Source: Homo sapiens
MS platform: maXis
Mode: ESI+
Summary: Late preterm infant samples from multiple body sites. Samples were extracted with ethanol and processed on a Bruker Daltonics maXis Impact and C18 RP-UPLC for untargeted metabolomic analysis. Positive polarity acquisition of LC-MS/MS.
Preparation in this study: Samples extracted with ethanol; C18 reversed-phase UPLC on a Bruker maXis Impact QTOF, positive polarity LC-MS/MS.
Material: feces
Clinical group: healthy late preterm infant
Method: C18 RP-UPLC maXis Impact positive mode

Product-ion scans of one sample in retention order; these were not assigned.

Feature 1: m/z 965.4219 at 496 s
strong [above 20% of base peak]: 965.4227. weak [below 20%]: 133.0854 / 147.0475 / 177.1098 / 355.0690 / 356.0705 / 357.0655 / 358.0705 / 359.0605 / 601.3101.

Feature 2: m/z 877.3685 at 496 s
strong [above 20% of base peak]: 877.3688. weak [below 20%]: 133.0859 / 147.0473 / 204.0859 / 355.0685 / 356.0681 / 357.0670 / 358.0663 / 359.0662 / 874.4180.

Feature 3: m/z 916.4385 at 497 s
strong [above 20% of base peak]: 355.0680 / 601.3088 / 602.3118. weak [below 20%]: 133.0849 / 147.0468 / 285.0094 / 356.0687 / 357.0644 / 603.3143 / 916.4396.

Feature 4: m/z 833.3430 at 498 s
strong [above 20% of base peak]: 833.3427. weak [below 20%]: 133.0855 / 147.0461 / 286.0089 / 355.0690 / 356.0691 / 357.0663 / 358.0674 / 359.0666 / 830.3871.

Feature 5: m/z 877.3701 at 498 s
strong [above 20% of base peak]: 877.3691. weak [below 20%]: 133.0853 / 147.0472 / 204.0849 / 355.0683 / 356.0691 / 357.0666 / 358.0668 / 359.0642 / 874.4119.

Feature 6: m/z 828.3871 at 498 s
strong [above 20% of base peak]: 355.0681 / 356.0692 / 357.0672. weak [below 20%]: 133.0853 / 147.0467 / 177.1116 / 285.0083 / 358.0653 / 373.0786 / 828.3887.

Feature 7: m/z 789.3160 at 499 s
strong [above 20% of base peak]: 789.3168. weak [below 20%]: 133.0861 / 147.0467 / 285.0074 / 287.0065 / 355.0674 / 356.0690 / 357.0666 / 358.0682 / 359.0634.

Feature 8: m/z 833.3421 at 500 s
strong [above 20% of base peak]: 833.3432. weak [below 20%]: 89.0602 / 133.0847 / 147.0464 / 285.0064 / 286.0118 / 355.0685 / 356.0690 / 357.0659 / 358.0683.

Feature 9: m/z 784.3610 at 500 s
strong [above 20% of base peak]: 355.0686 / 356.0693 / 357.0666. weak [below 20%]: 133.0858 / 145.0674 / 147.0466 / 191.0739 / 285.0081 / 358.0666 / 373.0790.

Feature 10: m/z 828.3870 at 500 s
strong [above 20% of base peak]: 355.0687 / 356.0688 / 357.0657. weak [below 20%]: 133.0862 / 147.0462 / 191.0729 / 285.0095 / 358.0679 / 373.0795 / 828.3900.

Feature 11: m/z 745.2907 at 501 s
strong [above 20% of base peak]: 745.2901. weak [below 20%]: 147.0472 / 285.0087 / 287.0047 / 355.0676 / 356.0689 / 357.0667 / 358.0662 / 359.0641.

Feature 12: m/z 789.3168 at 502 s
strong [above 20% of base peak]: 789.3161. weak [below 20%]: 133.0853 / 147.0453 / 191.0720 / 287.0074 / 355.0696 / 356.0688 / 357.0656 / 358.0667 / 359.0671.

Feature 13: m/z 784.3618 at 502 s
strong [above 20% of base peak]: 355.0684 / 356.0688. weak [below 20%]: 89.0594 / 133.0851 / 145.0667 / 147.0472 / 285.0090 / 357.0665 / 358.0656 / 373.0772.

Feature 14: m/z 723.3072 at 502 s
strong [above 20% of base peak]: 147.0468 / 285.0094 / 355.0675 / 356.0667. weak [below 20%]: 145.0676 / 189.0940 / 191.0742 / 195.0499 / 299.0594 / 357.0678.

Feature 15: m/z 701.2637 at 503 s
strong [above 20% of base peak]: 701.2640. weak [below 20%]: 147.0466 / 184.0728 / 287.0084 / 355.0681 / 356.0699 / 357.0663 / 358.0676.

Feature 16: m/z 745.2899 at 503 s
strong [above 20% of base peak]: 745.2902. weak [below 20%]: 133.0863 / 147.0464 / 184.0712 / 287.0076 / 355.0693 / 356.0688 / 357.0667 / 358.0654 / 359.0607.

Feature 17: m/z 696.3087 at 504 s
strong [above 20% of base peak]: 355.0679 / 356.0693. weak [below 20%]: 145.0675 / 147.0470 / 189.0922 / 195.0501 / 285.0084 / 299.0610 / 357.0665 / 373.0803.

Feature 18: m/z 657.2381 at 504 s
strong [above 20% of base peak]: 657.2379. weak [below 20%]: 145.0667 / 287.0062 / 356.0668 / 357.0667 / 358.0675 / 655.4509.

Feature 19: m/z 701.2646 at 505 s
strong [above 20% of base peak]: 701.2642. weak [below 20%]: 147.0437 / 184.0729 / 287.0051 / 355.0692 / 356.0683 / 357.0660 / 358.0682 / 359.0646 / 699.4620.

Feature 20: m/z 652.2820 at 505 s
strong [above 20% of base peak]: 337.1030 / 355.0681. weak [below 20%]: 145.0678 / 147.0478 / 285.0080 / 299.0597 / 338.1066 / 339.1067 / 356.0690 / 357.0674.

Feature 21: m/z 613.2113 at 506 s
strong [above 20% of base peak]: 613.2115. weak [below 20%]: 356.0710 / 357.0649 / 611.4052.

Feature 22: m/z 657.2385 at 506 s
strong [above 20% of base peak]: 657.2379. weak [below 20%]: 285.0083 / 287.0063 / 337.1036 / 338.1107 / 339.1098 / 356.0674 / 357.0671 / 655.4462.

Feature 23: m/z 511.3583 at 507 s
strong [above 20% of base peak]: 511.3587. weak [below 20%]: 89.0600 / 133.0873 / 177.1107 / 227.0906 / 475.3183 / 495.3450 / 508.3288 / 509.3414 / 509.5898.

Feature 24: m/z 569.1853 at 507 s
strong [above 20% of base peak]: 569.1851. weak [below 20%]: 89.0602 / 147.0488 / 233.1172 / 357.0629 / 358.0611 / 511.3600 / 566.4053 / 567.3145 / 567.3845.

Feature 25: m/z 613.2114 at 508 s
strong [above 20% of base peak]: 613.2116. weak [below 20%]: 117.0904 / 203.0146 / 317.1706 / 356.0703 / 357.0673 / 427.3557 / 610.3360 / 611.3111 / 611.4066.

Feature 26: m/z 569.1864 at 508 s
strong [above 20% of base peak]: 569.1869. weak [below 20%]: 95.0835 / 357.0728 / 511.3592 / 512.3531 / 545.3627 / 566.3720 / 567.3099 / 567.3880.

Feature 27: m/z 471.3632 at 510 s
strong [above 20% of base peak]: 471.3646. weak [below 20%]: 95.0830 / 109.1011 / 119.0851 / 133.0998 / 135.1184 / 149.1342 / 425.3416 / 453.3359 / 469.3537.

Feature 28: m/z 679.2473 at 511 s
strong [above 20% of base peak]: 337.1035 / 365.1337 / 366.1375. weak [below 20%]: 243.1014 / 309.2790 / 338.1042 / 339.1104 / 367.1406 / 676.5054 / 677.4363.

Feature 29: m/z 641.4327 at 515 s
strong [above 20% of base peak]: 641.4324. weak [below 20%]: 117.0903 / 175.1319 / 313.1969 / 337.1011 / 389.2502 / 505.3340 / 563.3718 / 621.4149 / 639.4366.

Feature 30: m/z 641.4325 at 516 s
strong [above 20% of base peak]: 641.4325. weak [below 20%]: 117.0906 / 157.1024 / 175.1311 / 313.1987 / 337.1060 / 389.2502 / 447.2915 / 563.3756 / 621.4171.
